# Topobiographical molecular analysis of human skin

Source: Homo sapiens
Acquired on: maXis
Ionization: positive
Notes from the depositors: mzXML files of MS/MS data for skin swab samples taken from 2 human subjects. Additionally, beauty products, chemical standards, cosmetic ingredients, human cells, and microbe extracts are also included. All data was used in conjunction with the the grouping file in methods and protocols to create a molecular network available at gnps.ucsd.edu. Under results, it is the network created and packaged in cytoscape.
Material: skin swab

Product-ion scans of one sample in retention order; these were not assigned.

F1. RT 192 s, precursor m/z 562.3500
STRONG (> 40 %) at m/z 562.3434 / 556.3072 / 553.8262.
MEDIUM (10–40 %) at m/z 557.8087 / 557.3072 / 556.8096 / 554.8382 / 554.3269 / 545.3193 / 481.2652 / 393.2104 / 349.1772 / 305.1491 / 133.0846.

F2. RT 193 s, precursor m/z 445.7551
STRONG (> 40 %) at m/z 445.7487 / 437.7377 / 437.2358 / 434.7574.
MEDIUM (10–40 %) at m/z 443.2725 / 438.2415 / 435.7612 / 435.2598 / 426.7437 / 426.2439 / 263.1474 / 233.0764 / 133.0846.
WEAK (≤ 10 %) at m/z 443.7727.

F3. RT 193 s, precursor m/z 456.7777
STRONG (> 40 %) at m/z 448.2575 / 133.0853.
MEDIUM (10–40 %) at m/z 454.7327 / 449.2629 / 448.7594 / 436.2052 / 425.7227 / 404.2334 / 359.7107 / 351.2025 / 337.6957 / 307.1724 / 296.1458 / 263.1485.

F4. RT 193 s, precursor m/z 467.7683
STRONG (> 40 %) at m/z 467.7625 / 465.2824 / 459.7529 / 459.2483 / 456.7715.
MEDIUM (10–40 %) at m/z 465.7838 / 460.2498 / 457.2749 / 448.7579 / 448.2554 / 437.2359 / 393.2043 / 177.1118 / 133.0844.

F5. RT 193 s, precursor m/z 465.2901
STRONG (> 40 %) at m/z 465.2865 / 459.7481 / 459.2491 / 457.2732 / 456.7715.
MEDIUM (10–40 %) at m/z 457.7721 / 448.7632 / 448.2598 / 435.2238 / 427.2483 / 393.2087 / 296.1543 / 133.0848 / 122.0644.

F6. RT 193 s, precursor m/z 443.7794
STRONG (> 40 %) at m/z 437.7380 / 437.2356 / 434.7579 / 233.0772.
MEDIUM (10–40 %) at m/z 443.7734 / 438.2371 / 435.2606 / 426.2438 / 234.0817 / 133.0840.
WEAK (≤ 10 %) at m/z 426.7484 / 393.2091 / 391.1881 / 221.1347.

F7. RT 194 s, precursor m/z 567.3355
STRONG (> 40 %) at m/z 565.3214 / 564.8169 / 564.2924 / 556.8095 / 556.3056.
MEDIUM (10–40 %) at m/z 565.8242 / 557.3077 / 437.2328 / 393.2060 / 261.1307 / 133.0844.
WEAK (≤ 10 %) at m/z 305.1528 / 239.1439 / 181.0479.

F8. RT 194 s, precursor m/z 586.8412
STRONG (> 40 %) at m/z 586.8331 / 578.3221.
MEDIUM (10–40 %) at m/z 584.8564 / 584.3572 / 579.3266 / 578.8181 / 576.8495 / 576.3448 / 575.8428.
WEAK (≤ 10 %) at m/z 567.3304 / 437.2313 / 393.2049 / 349.1826 / 133.0861.

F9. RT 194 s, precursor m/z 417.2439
STRONG (> 40 %) at m/z 417.2394 / 415.2618 / 414.7602 / 406.7500 / 406.2478 / 221.1370 / 177.1102 / 133.0848.
MEDIUM (10–40 %) at m/z 407.2491 / 395.2250 / 265.1642 / 254.1409 / 232.1284 / 188.1028.

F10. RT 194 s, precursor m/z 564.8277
STRONG (> 40 %) at m/z 564.8194 / 556.3063.
MEDIUM (10–40 %) at m/z 562.8448 / 562.3426 / 557.3116 / 556.8090 / 554.3325 / 553.8282 / 133.0852.
WEAK (≤ 10 %) at m/z 554.8354 / 545.8148 / 545.3152 / 349.1841 / 195.1197.

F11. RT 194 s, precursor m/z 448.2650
STRONG (> 40 %) at m/z 448.2585 / 439.2513.
MEDIUM (10–40 %) at m/z 440.2572 / 439.7539 / 437.2710 / 307.1716 / 263.1455 / 241.1332 / 177.1091 / 133.0850.
WEAK (≤ 10 %) at m/z 437.2377 / 285.1616 / 219.1215 / 199.1267.

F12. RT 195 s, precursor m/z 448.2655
STRONG (> 40 %) at m/z 439.7530 / 439.2517 / 285.1605 / 263.1465 / 241.1353 / 177.1116 / 133.0852.
MEDIUM (10–40 %) at m/z 437.7305 / 437.2725 / 436.7724 / 404.2296 / 329.1869 / 307.1748 / 219.1206.

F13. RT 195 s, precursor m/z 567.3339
STRONG (> 40 %) at m/z 565.3219 / 564.8187 / 564.2892 / 556.8073 / 556.3074.
MEDIUM (10–40 %) at m/z 565.8218 / 557.3110 / 542.2995 / 437.2337 / 393.2068 / 343.1055 / 181.0484 / 177.1098 / 133.0848.

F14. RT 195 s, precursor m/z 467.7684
STRONG (> 40 %) at m/z 467.7616 / 459.7504 / 459.2498 / 456.7716.
MEDIUM (10–40 %) at m/z 465.7835 / 465.2854 / 460.2535 / 457.7712 / 457.2712 / 448.7613 / 448.2589 / 435.2184 / 177.1108 / 133.0849.

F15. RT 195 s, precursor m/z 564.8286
STRONG (> 40 %) at m/z 562.8456 / 562.3397 / 556.8079 / 556.3079 / 554.3270 / 553.8298.
MEDIUM (10–40 %) at m/z 557.3105 / 554.8326 / 545.3203 / 437.2361 / 393.2053 / 349.1798 / 177.1123 / 133.0860.

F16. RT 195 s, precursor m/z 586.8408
STRONG (> 40 %) at m/z 586.8321 / 578.3179.
MEDIUM (10–40 %) at m/z 584.8561 / 584.3555 / 578.8213 / 576.8446 / 576.3452 / 575.8427 / 567.3273 / 525.2800 / 437.2300 / 199.0956 / 133.0858.
WEAK (≤ 10 %) at m/z 305.1526.

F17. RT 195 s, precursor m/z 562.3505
STRONG (> 40 %) at m/z 556.8082 / 556.3080 / 554.3323 / 553.8281.
MEDIUM (10–40 %) at m/z 557.3011 / 554.8300 / 545.8182 / 545.3181 / 481.2594 / 437.2348 / 393.2085 / 261.1299 / 155.0695 / 133.0863.

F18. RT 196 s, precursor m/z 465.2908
STRONG (> 40 %) at m/z 459.2484 / 457.2723 / 456.7708.
MEDIUM (10–40 %) at m/z 460.2502 / 459.7507 / 457.7732 / 448.7608 / 448.2576 / 133.0845.
WEAK (≤ 10 %) at m/z 449.2529 / 437.2363 / 419.2245 / 391.1916 / 307.1766.

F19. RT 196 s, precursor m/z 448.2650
STRONG (> 40 %) at m/z 448.2588.
MEDIUM (10–40 %) at m/z 439.7519 / 439.2523 / 436.7725 / 307.1724 / 285.1608 / 263.1469 / 241.1352 / 221.1377 / 177.1110 / 133.0847.
WEAK (≤ 10 %) at m/z 445.2852 / 440.2525 / 329.6876.

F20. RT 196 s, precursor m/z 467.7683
STRONG (> 40 %) at m/z 459.7515 / 459.2485 / 456.7710.
MEDIUM (10–40 %) at m/z 465.7891 / 465.2847 / 460.7561 / 460.2529 / 457.7766 / 457.2711 / 448.7624 / 448.2573 / 437.2359 / 177.1123 / 133.0846.

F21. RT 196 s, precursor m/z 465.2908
STRONG (> 40 %) at m/z 465.2843 / 459.2490 / 457.2737 / 456.7711.
MEDIUM (10–40 %) at m/z 460.2502 / 459.7530 / 457.7750 / 449.2621 / 448.7560 / 448.2582 / 133.0850.
WEAK (≤ 10 %) at m/z 463.2587 / 274.1338 / 261.1285.

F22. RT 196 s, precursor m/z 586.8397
STRONG (> 40 %) at m/z 584.8560 / 584.3534 / 578.8201 / 578.3211 / 575.8432.
MEDIUM (10–40 %) at m/z 579.3264 / 576.8446 / 576.3428 / 567.3317 / 437.2291 / 331.1767 / 305.1548 / 217.1009 / 133.0857.

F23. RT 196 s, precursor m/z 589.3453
STRONG (> 40 %) at m/z 587.3321 / 586.8300 / 578.8214 / 578.3179.
MEDIUM (10–40 %) at m/z 587.8324 / 586.3013 / 579.3229 / 393.2078 / 133.0854.
WEAK (≤ 10 %) at m/z 437.2330 / 349.1814 / 287.1477 / 239.1494 / 177.1116.

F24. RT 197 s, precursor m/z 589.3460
STRONG (> 40 %) at m/z 587.3340 / 586.8334 / 578.3204.
MEDIUM (10–40 %) at m/z 587.8368 / 586.3047 / 579.3215 / 578.8211 / 133.0840.
WEAK (≤ 10 %) at m/z 437.2341 / 393.2060 / 261.1275 / 239.1499 / 221.1377 / 217.1027.

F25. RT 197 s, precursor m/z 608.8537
STRONG (> 40 %) at m/z 608.8459.
MEDIUM (10–40 %) at m/z 606.8710 / 606.3719 / 600.8362 / 600.3368 / 598.3548 / 597.8560 / 133.0852.
WEAK (≤ 10 %) at m/z 601.3361 / 598.8550 / 437.2332 / 349.1830 / 305.1552 / 261.1306.

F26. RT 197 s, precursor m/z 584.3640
STRONG (> 40 %) at m/z 584.3582 / 578.3209 / 575.8427.
MEDIUM (10–40 %) at m/z 579.3220 / 578.8230 / 576.8485 / 576.3445 / 437.2332 / 393.2089 / 305.1555 / 133.0841.
WEAK (≤ 10 %) at m/z 567.3306 / 217.1041 / 199.0984.

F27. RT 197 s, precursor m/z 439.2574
STRONG (> 40 %) at m/z 437.2740 / 436.7716 / 428.7616 / 428.2614 / 265.1637 / 177.1116 / 133.0842.
MEDIUM (10–40 %) at m/z 437.2350 / 254.1410 / 243.1496 / 232.1281 / 221.1371 / 210.1157 / 188.1016.

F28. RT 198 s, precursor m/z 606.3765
STRONG (> 40 %) at m/z 606.3686 / 597.8539.
MEDIUM (10–40 %) at m/z 600.8341 / 600.3343 / 598.3577 / 437.2328 / 349.1803 / 133.0860.
WEAK (≤ 10 %) at m/z 601.3411 / 598.8596 / 481.2599 / 393.2084 / 217.1034 / 177.1077.

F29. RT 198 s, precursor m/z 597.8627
STRONG (> 40 %) at m/z 597.8549.
MEDIUM (10–40 %) at m/z 590.3469 / 589.8422 / 589.3442 / 133.0841.
WEAK (≤ 10 %) at m/z 595.7822 / 586.3080 / 393.2060 / 331.1728 / 313.0837 / 305.1567 / 277.0883 / 265.1345 / 137.0592.

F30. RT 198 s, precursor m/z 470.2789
STRONG (> 40 %) at m/z 461.7689 / 461.2640 / 329.1884 / 307.1706 / 263.1473 / 241.1306 / 219.1182 / 177.1108 / 133.0851.
MEDIUM (10–40 %) at m/z 467.7628 / 467.2979 / 459.2555 / 426.2422 / 144.0762.

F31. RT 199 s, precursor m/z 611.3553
STRONG (> 40 %) at m/z 609.3458 / 608.8457 / 600.3328.
MEDIUM (10–40 %) at m/z 609.8504 / 608.3170 / 601.3372 / 600.8342 / 133.0861.
WEAK (≤ 10 %) at m/z 481.2611 / 437.2355 / 393.2080 / 349.1830 / 305.1565 / 177.1115.

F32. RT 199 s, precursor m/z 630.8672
STRONG (> 40 %) at m/z 630.8596.
MEDIUM (10–40 %) at m/z 628.8833 / 628.3800 / 622.8504 / 622.3489 / 620.3704 / 619.8689 / 437.2343.
WEAK (≤ 10 %) at m/z 623.3526 / 620.8671 / 611.3514 / 481.2586 / 261.1297 / 133.0857.

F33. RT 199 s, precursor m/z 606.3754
STRONG (> 40 %) at m/z 606.3695 / 600.3325 / 597.8551.
MEDIUM (10–40 %) at m/z 600.8336 / 598.8599 / 598.3572 / 393.2074 / 261.1311 / 133.0853.
WEAK (≤ 10 %) at m/z 601.3339 / 589.3434 / 481.2606 / 437.2336 / 305.1550.

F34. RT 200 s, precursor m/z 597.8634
STRONG (> 40 %) at m/z 597.8553.
MEDIUM (10–40 %) at m/z 589.8414 / 589.3423 / 133.0848.
WEAK (≤ 10 %) at m/z 590.8468 / 590.3446 / 481.2592 / 437.2320 / 393.2057 / 314.0947 / 287.1508 / 261.1292 / 177.1086 / 151.0395.

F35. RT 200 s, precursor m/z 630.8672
STRONG (> 40 %) at m/z 630.8583.
MEDIUM (10–40 %) at m/z 628.8835 / 628.3828 / 622.8461 / 622.3461 / 619.8684 / 437.2349 / 133.0846.
WEAK (≤ 10 %) at m/z 623.3483 / 620.3693 / 611.3529 / 393.2074 / 349.1841 / 305.1569.

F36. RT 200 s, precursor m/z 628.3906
STRONG (> 40 %) at m/z 628.3832 / 619.8690.
MEDIUM (10–40 %) at m/z 622.8510 / 622.3433 / 620.3670 / 437.2308 / 349.1805 / 133.0850.
WEAK (≤ 10 %) at m/z 623.3508 / 620.8745 / 481.2585 / 305.1566 / 261.1302 / 195.1218.

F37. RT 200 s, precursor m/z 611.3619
STRONG (> 40 %) at m/z 611.3534.
MEDIUM (10–40 %) at m/z 609.8480 / 609.3475 / 608.8453 / 600.8371 / 600.3337 / 133.0862.
WEAK (≤ 10 %) at m/z 608.3206 / 601.3361 / 331.1710 / 327.1984 / 261.1299 / 221.1369 / 177.1124.

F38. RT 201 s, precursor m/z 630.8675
STRONG (> 40 %) at m/z 630.8594.
MEDIUM (10–40 %) at m/z 628.8834 / 628.3810 / 622.8481 / 622.3447 / 620.3687 / 619.8693 / 133.0845.
WEAK (≤ 10 %) at m/z 623.3463 / 620.8737 / 611.3566 / 481.2569 / 393.2074 / 177.1084.

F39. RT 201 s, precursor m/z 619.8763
STRONG (> 40 %) at m/z 619.8687.
MEDIUM (10–40 %) at m/z 611.3532 / 133.0850.
WEAK (≤ 10 %) at m/z 612.3547 / 611.8553 / 600.3262 / 481.2644 / 437.2325 / 393.2069 / 349.1824 / 331.1759 / 261.1304 / 239.1471 / 177.1110.

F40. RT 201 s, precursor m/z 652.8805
STRONG (> 40 %) at m/z 652.8726 / 650.3972.
MEDIUM (10–40 %) at m/z 650.8972 / 644.8597 / 644.3595 / 642.3849 / 641.8823 / 481.2621 / 133.0861.
WEAK (≤ 10 %) at m/z 642.8788 / 633.3672 / 437.2373 / 393.2104 / 305.1563.

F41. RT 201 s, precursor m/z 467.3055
STRONG (> 40 %) at m/z 467.3000 / 461.2610 / 458.7871 / 133.0851.
MEDIUM (10–40 %) at m/z 465.7820 / 465.2058 / 461.7673 / 459.2867 / 450.7738 / 450.2684 / 406.2386 / 265.1632 / 221.1352 / 131.0679.

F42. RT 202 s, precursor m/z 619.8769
STRONG (> 40 %) at m/z 619.8691.
MEDIUM (10–40 %) at m/z 611.3557 / 133.0841.
WEAK (≤ 10 %) at m/z 612.3619 / 611.8563 / 525.2856 / 481.2618 / 437.2342 / 393.2069 / 305.1574 / 195.1200 / 177.1111 / 157.0855 / 155.0688.

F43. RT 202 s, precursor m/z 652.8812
STRONG (> 40 %) at m/z 652.8718 / 650.3947.
MEDIUM (10–40 %) at m/z 650.8982 / 644.8589 / 644.3625 / 642.3828 / 641.8841 / 133.0836.
WEAK (≤ 10 %) at m/z 642.8842 / 393.2112 / 349.1813 / 305.1542 / 261.1334 / 217.1027.

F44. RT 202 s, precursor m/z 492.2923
STRONG (> 40 %) at m/z 492.2859.
MEDIUM (10–40 %) at m/z 489.8134 / 489.3149 / 483.7782 / 483.2761 / 481.2613 / 480.8031 / 472.2858 / 329.1884 / 307.1726 / 285.1603 / 263.1499 / 177.1083 / 133.0859.

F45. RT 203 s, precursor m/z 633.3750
STRONG (> 40 %) at m/z 633.3658.
MEDIUM (10–40 %) at m/z 631.3603 / 630.8599 / 622.3475.
WEAK (≤ 10 %) at m/z 631.8616 / 630.3289 / 623.3513 / 622.8485 / 481.2618 / 437.2361 / 349.1826 / 239.1455 / 177.1107 / 133.0851.

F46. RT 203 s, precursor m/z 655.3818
STRONG (> 40 %) at m/z 653.3717 / 652.8715.
MEDIUM (10–40 %) at m/z 653.8752 / 652.3435 / 644.8597 / 644.3585 / 437.2362 / 133.0845.
WEAK (≤ 10 %) at m/z 525.2895 / 481.2626 / 393.2083 / 349.1825 / 305.1559 / 261.1311.

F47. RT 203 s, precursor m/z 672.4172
STRONG (> 40 %) at m/z 672.4081.
MEDIUM (10–40 %) at m/z 666.3707 / 664.3963 / 663.8947 / 525.2903 / 481.2593 / 133.0845.
WEAK (≤ 10 %) at m/z 667.3865 / 666.8776 / 437.2398 / 393.2082 / 287.1490 / 199.0975 / 155.0684.

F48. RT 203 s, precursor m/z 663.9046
STRONG (> 40 %) at m/z 661.8616 / 661.3526 / 660.8415 / 660.3337 / 655.8765 / 655.3813 / 633.3324 / 481.2596 / 437.2341 / 393.2094 / 261.1272 / 217.1025 / 177.1102 / 133.0856.

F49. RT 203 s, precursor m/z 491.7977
STRONG (> 40 %) at m/z 489.8158 / 489.3118 / 484.2769 / 483.7787 / 483.2777 / 480.8001 / 177.1118 / 133.0832.
MEDIUM (10–40 %) at m/z 489.7723 / 481.3005 / 481.2621 / 472.2893 / 287.1732 / 221.1361.

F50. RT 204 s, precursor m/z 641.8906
STRONG (> 40 %) at m/z 641.8828.
MEDIUM (10–40 %) at m/z 633.3673.
WEAK (≤ 10 %) at m/z 634.3696 / 633.8722 / 481.2592 / 437.2354 / 349.1819 / 331.1712 / 287.1509 / 239.1490 / 221.1374 / 177.1100 / 155.0691 / 133.0846.

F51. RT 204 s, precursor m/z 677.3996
STRONG (> 40 %) at m/z 675.8881 / 675.3860 / 674.8828.
MEDIUM (10–40 %) at m/z 674.3571 / 666.8737 / 666.3713 / 133.0849.
WEAK (≤ 10 %) at m/z 667.3786 / 525.2848 / 481.2574 / 437.2341 / 415.2559 / 393.2081 / 305.1566.

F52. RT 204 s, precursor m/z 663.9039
STRONG (> 40 %) at m/z 663.8950.
MEDIUM (10–40 %) at m/z 133.0852.
WEAK (≤ 10 %) at m/z 661.3380 / 660.8402 / 660.3253 / 656.3843 / 655.8847 / 655.3813 / 622.3428 / 481.2621 / 437.2379 / 393.2061 / 239.1448 / 177.1105.

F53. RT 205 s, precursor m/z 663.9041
STRONG (> 40 %) at m/z 663.8945.
MEDIUM (10–40 %) at m/z 655.8832 / 655.3816 / 133.0856.
WEAK (≤ 10 %) at m/z 656.3833 / 569.3171 / 525.2857 / 437.2351 / 393.2079 / 349.1801 / 305.1534 / 261.1276 / 177.1116 / 113.0564.

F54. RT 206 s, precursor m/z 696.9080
STRONG (> 40 %) at m/z 694.9227 / 694.4224 / 133.0839.
MEDIUM (10–40 %) at m/z 688.8855 / 688.3849 / 686.9065 / 686.4139 / 685.9073 / 525.2870 / 481.2601 / 437.2345 / 393.2065 / 221.1355 / 177.1102.

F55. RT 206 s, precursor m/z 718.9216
STRONG (> 40 %) at m/z 718.9122 / 716.4341.
MEDIUM (10–40 %) at m/z 716.9373 / 708.4227 / 707.9210 / 437.2333 / 349.1812 / 133.0847.
WEAK (≤ 10 %) at m/z 710.9008 / 710.3968 / 677.3694 / 525.2879 / 481.2632 / 283.1754.

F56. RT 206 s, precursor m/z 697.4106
STRONG (> 40 %) at m/z 694.9219 / 694.4212.
MEDIUM (10–40 %) at m/z 695.4247 / 688.8872 / 688.3855 / 686.9129 / 686.4080 / 685.9066 / 481.2601 / 437.2353 / 177.1100 / 133.0853.
WEAK (≤ 10 %) at m/z 283.1724 / 243.1211.

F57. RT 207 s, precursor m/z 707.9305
STRONG (> 40 %) at m/z 707.9227.
MEDIUM (10–40 %) at m/z 705.3849 / 704.8885 / 133.0849.
WEAK (≤ 10 %) at m/z 706.3741 / 704.3492 / 699.4080 / 677.3666 / 437.2316 / 375.1929 / 343.0980 / 305.1586 / 181.0521 / 177.1101.

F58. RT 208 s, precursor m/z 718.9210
STRONG (> 40 %) at m/z 718.9117 / 716.9377 / 716.4349.
MEDIUM (10–40 %) at m/z 710.3972 / 708.4239 / 707.9204 / 133.0845.
WEAK (≤ 10 %) at m/z 525.2861 / 481.2613 / 393.2069 / 349.1809 / 305.1562 / 221.1346 / 177.1104.

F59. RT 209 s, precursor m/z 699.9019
STRONG (> 40 %) at m/z 699.9001 / 697.4011 / 696.8989.
MEDIUM (10–40 %) at m/z 698.4012 / 697.9014 / 696.3704 / 688.8867 / 688.3816 / 437.2357 / 133.0850.
WEAK (≤ 10 %) at m/z 525.2868 / 481.2628 / 393.2063 / 177.1111.

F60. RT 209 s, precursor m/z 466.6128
STRONG (> 40 %) at m/z 459.2765 / 371.2263 / 327.1994 / 283.1725 / 239.1468 / 177.1105 / 133.0849.
MEDIUM (10–40 %) at m/z 415.2529 / 287.1459 / 243.1218 / 221.1380 / 195.1222 / 151.0933 / 134.0878.

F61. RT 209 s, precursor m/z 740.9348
STRONG (> 40 %) at m/z 740.9244 / 738.9507 / 738.4479.
MEDIUM (10–40 %) at m/z 133.0846.
WEAK (≤ 10 %) at m/z 733.4131 / 732.9116 / 730.4362 / 729.9290 / 481.2557 / 393.2074 / 349.1795 / 283.1738 / 239.1459 / 177.1101.

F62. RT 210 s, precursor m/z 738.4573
STRONG (> 40 %) at m/z 738.4488.
MEDIUM (10–40 %) at m/z 133.0849.
WEAK (≤ 10 %) at m/z 732.9143 / 732.4172 / 730.4390 / 729.9344 / 525.2844 / 481.2602 / 437.2343 / 393.2067 / 349.1830 / 305.1543 / 243.1207 / 177.1107.

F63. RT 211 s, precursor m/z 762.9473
STRONG (> 40 %) at m/z 762.9396 / 760.4630.
MEDIUM (10–40 %) at m/z 760.9619 / 133.0847.
WEAK (≤ 10 %) at m/z 754.4243 / 752.4524 / 751.9529 / 569.3158 / 525.2850 / 481.2603 / 437.2360 / 393.2081 / 327.1975 / 177.1111.

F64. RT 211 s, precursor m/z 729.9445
STRONG (> 40 %) at m/z 729.9354.
MEDIUM (10–40 %) at m/z 133.0856.
WEAK (≤ 10 %) at m/z 728.4141 / 722.4203 / 721.4238 / 525.2904 / 481.2599 / 437.2343 / 393.2094 / 349.1827 / 283.1783 / 221.1375 / 177.1107 / 155.0702.

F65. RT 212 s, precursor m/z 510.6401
STRONG (> 40 %) at m/z 508.9562 / 507.3069 / 503.9570 / 503.2906 / 481.2577 / 177.1114 / 133.0854.
MEDIUM (10–40 %) at m/z 508.6044 / 459.2758 / 371.2265 / 327.2026 / 265.1628 / 221.1376 / 195.1189.

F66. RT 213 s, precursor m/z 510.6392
STRONG (> 40 %) at m/z 508.9575 / 508.6053 / 507.3096 / 503.2862 / 501.9673 / 177.1108 / 133.0848.
MEDIUM (10–40 %) at m/z 503.9536 / 502.3008 / 496.2932 / 415.2535 / 371.2238 / 327.1994 / 221.1384.

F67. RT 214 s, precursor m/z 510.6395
STRONG (> 40 %) at m/z 508.9572 / 177.1112 / 133.0848.
MEDIUM (10–40 %) at m/z 508.6104 / 507.3072 / 503.2897 / 501.9695 / 495.9592 / 415.2476 / 371.2259 / 327.2006 / 283.1751 / 239.1461 / 221.1386.

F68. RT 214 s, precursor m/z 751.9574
STRONG (> 40 %) at m/z 751.9482.
MEDIUM (10–40 %) at m/z 133.0846.
WEAK (≤ 10 %) at m/z 743.9346 / 743.4322 / 569.3174 / 525.2914 / 481.2637 / 437.2333 / 393.2077 / 327.1960 / 283.1750 / 239.1442 / 221.1375 / 177.1106.

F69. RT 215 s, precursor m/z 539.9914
STRONG (> 40 %) at m/z 538.3121 / 537.9583 / 536.9928 / 536.6575 / 532.9706 / 532.6354 / 531.3169 / 459.2783 / 371.2248 / 327.2012 / 283.1769 / 221.1373 / 177.1111 / 133.0850.

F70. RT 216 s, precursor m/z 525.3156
STRONG (> 40 %) at m/z 525.3090 / 133.0848.
MEDIUM (10–40 %) at m/z 523.6317 / 522.3194 / 521.9846 / 518.2959 / 503.3066 / 459.2816 / 415.2508 / 371.2277 / 327.1979 / 239.1498 / 221.1363 / 177.1112.

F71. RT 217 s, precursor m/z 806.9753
STRONG (> 40 %) at m/z 806.9651 / 804.9886 / 804.4902.
MEDIUM (10–40 %) at m/z 525.2874 / 133.0854.
WEAK (≤ 10 %) at m/z 796.4787 / 795.9709 / 569.3105 / 481.2601 / 305.1598 / 287.1442 / 261.1288 / 239.1453 / 177.1105.

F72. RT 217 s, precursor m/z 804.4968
STRONG (> 40 %) at m/z 804.4860.
MEDIUM (10–40 %) at m/z 613.3414 / 569.3132 / 437.2365 / 177.1110 / 133.0846.
WEAK (≤ 10 %) at m/z 795.9816 / 657.3664 / 525.2868 / 481.2599 / 393.2094 / 349.1843 / 217.1019 / 131.0672.

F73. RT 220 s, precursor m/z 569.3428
STRONG (> 40 %) at m/z 569.3354.
MEDIUM (10–40 %) at m/z 567.6594 / 221.1366 / 177.1120 / 133.0848.
WEAK (≤ 10 %) at m/z 566.0095 / 561.9920 / 560.6709 / 547.3327 / 415.2497 / 371.2265 / 327.1993 / 283.1741 / 239.1461.

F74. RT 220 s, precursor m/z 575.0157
STRONG (> 40 %) at m/z 573.3383 / 569.6677 / 569.3232 / 568.3240 / 567.9982 / 567.6544 / 561.9810 / 525.2895 / 481.2597 / 437.2357 / 393.2083 / 349.1795 / 177.1097 / 133.0867.

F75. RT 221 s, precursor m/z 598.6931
STRONG (> 40 %) at m/z 597.0095 / 177.1115 / 133.0859.
MEDIUM (10–40 %) at m/z 595.6966 / 595.3691 / 592.0135 / 591.6777 / 591.3483 / 590.0232 / 589.6855 / 525.2908 / 459.2781 / 371.2284 / 221.1354.

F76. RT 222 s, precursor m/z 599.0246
STRONG (> 40 %) at m/z 597.3502 / 597.0081 / 595.6953 / 595.3593 / 133.0856.
MEDIUM (10–40 %) at m/z 596.6600 / 596.0298 / 591.6710 / 591.3369 / 590.3521 / 590.0181 / 589.6818 / 526.2899 / 525.2867.

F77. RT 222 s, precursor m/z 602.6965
STRONG (> 40 %) at m/z 599.6855 / 599.0157 / 598.6723 / 597.3503 / 597.0068 / 596.0339 / 595.6973 / 595.3612 / 591.3317 / 481.2610 / 437.2331 / 393.2089 / 177.1105 / 133.0843.

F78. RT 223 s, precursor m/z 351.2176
STRONG (> 40 %) at m/z 349.1969 / 349.1660.
MEDIUM (10–40 %) at m/z 349.2447 / 316.1534 / 299.1548 / 290.1828 / 289.1474 / 257.1313 / 252.0810 / 249.1383 / 219.0661 / 124.0448 / 113.0576 / 111.0080.

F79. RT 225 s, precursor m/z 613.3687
STRONG (> 40 %) at m/z 613.3609.
MEDIUM (10–40 %) at m/z 611.6890 / 611.0617 / 610.3702 / 606.0134 / 547.3379 / 504.9693 / 503.3036 / 437.2329 / 415.2444 / 309.1875 / 239.1440 / 177.1115 / 133.0854.

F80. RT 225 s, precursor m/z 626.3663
STRONG (> 40 %) at m/z 626.3583 / 624.7105 / 623.3687 / 619.7085 / 569.3170 / 209.0785 / 177.1123 / 133.0848.
MEDIUM (10–40 %) at m/z 619.0362 / 504.3024 / 503.3022 / 459.2721 / 415.2470 / 181.0481.

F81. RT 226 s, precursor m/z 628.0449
STRONG (> 40 %) at m/z 626.3640 / 624.7161 / 209.0802 / 133.0860.
MEDIUM (10–40 %) at m/z 625.3668 / 625.0519 / 621.3644 / 525.2901 / 482.2745 / 327.2015 / 210.0851 / 191.0704 / 177.1114 / 137.0605.

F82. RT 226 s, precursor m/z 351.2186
STRONG (> 40 %) at m/z 351.2137.
MEDIUM (10–40 %) at m/z 349.1960.
WEAK (≤ 10 %) at m/z 335.1740 / 306.1344 / 237.0531 / 211.1317 / 209.1467 / 193.1315 / 175.1527 / 167.0756 / 140.0785 / 135.0767 / 131.0838 / 99.0387.

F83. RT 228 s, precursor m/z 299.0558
STRONG (> 40 %) at m/z 299.0519 / 297.0547.
MEDIUM (10–40 %) at m/z 257.2461 / 200.9869 / 160.9718 / 158.9744.
WEAK (≤ 10 %) at m/z 297.1473 / 279.1340 / 257.0062 / 256.0066 / 255.0042 / 202.9821 / 176.0389 / 109.0749.

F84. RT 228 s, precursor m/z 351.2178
STRONG (> 40 %) at m/z 349.1981 / 349.1556 / 289.1388.
MEDIUM (10–40 %) at m/z 343.0783 / 332.1886 / 310.6801 / 265.1502 / 232.0927 / 222.0363 / 205.0772 / 150.1039 / 105.0266 / 99.0466 / 96.0853.

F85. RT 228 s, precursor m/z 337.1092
STRONG (> 40 %) at m/z 337.1046 / 335.1813.
MEDIUM (10–40 %) at m/z 185.0504 / 111.0813.
WEAK (≤ 10 %) at m/z 280.8539 / 279.1140 / 243.0937 / 217.1194 / 212.1070 / 186.1393 / 159.0786 / 156.0713 / 151.0358 / 113.0935.

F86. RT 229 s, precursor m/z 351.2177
STRONG (> 40 %) at m/z 351.2125.
MEDIUM (10–40 %) at m/z 349.1979.
WEAK (≤ 10 %) at m/z 348.2313 / 337.2229 / 303.1764 / 277.1117 / 273.1906 / 241.1542 / 209.0874 / 200.1147 / 170.0881 / 152.0321 / 133.0831 / 109.0228.

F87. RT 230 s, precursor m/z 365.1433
STRONG (> 40 %) at m/z 363.2086 / 356.6815 / 305.1717 / 302.2164 / 287.1361 / 246.9622 / 243.1001 / 233.1512 / 210.1111 / 209.0720 / 198.0865 / 187.0465 / 185.1182 / 173.0934.

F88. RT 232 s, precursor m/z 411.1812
STRONG (> 40 %) at m/z 217.0823.
MEDIUM (10–40 %) at m/z 409.2179 / 229.1130.
WEAK (≤ 10 %) at m/z 279.1640 / 257.1091 / 223.0804 / 218.0870 / 195.0621 / 193.0845 / 187.1552 / 149.0973 / 133.0854 / 124.0847 / 109.0996.

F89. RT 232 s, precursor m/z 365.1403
STRONG (> 40 %) at m/z 365.1358.
WEAK (≤ 10 %) at m/z 363.1773 / 339.1203 / 309.1368 / 307.1057 / 251.1255 / 250.1498 / 240.1487 / 195.0898 / 169.0809 / 158.1022 / 157.1238 / 136.0489 / 121.0583.

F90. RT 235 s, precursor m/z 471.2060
STRONG (> 40 %) at m/z 309.1473.
MEDIUM (10–40 %) at m/z 469.2381 / 468.2948 / 311.1513 / 310.1497 / 297.1945 / 261.1079 / 235.0863 / 179.0837 / 167.1063 / 153.0657 / 147.0417 / 137.0583 / 103.0515.

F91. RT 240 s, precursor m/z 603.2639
STRONG (> 40 %) at m/z 366.1370 / 365.1331.
MEDIUM (10–40 %) at m/z 367.1398 / 261.1081 / 231.0883 / 151.1116 / 111.0820.
WEAK (≤ 10 %) at m/z 286.1598 / 269.0395 / 265.1599 / 262.1052 / 157.1013 / 142.0739 / 132.0872.
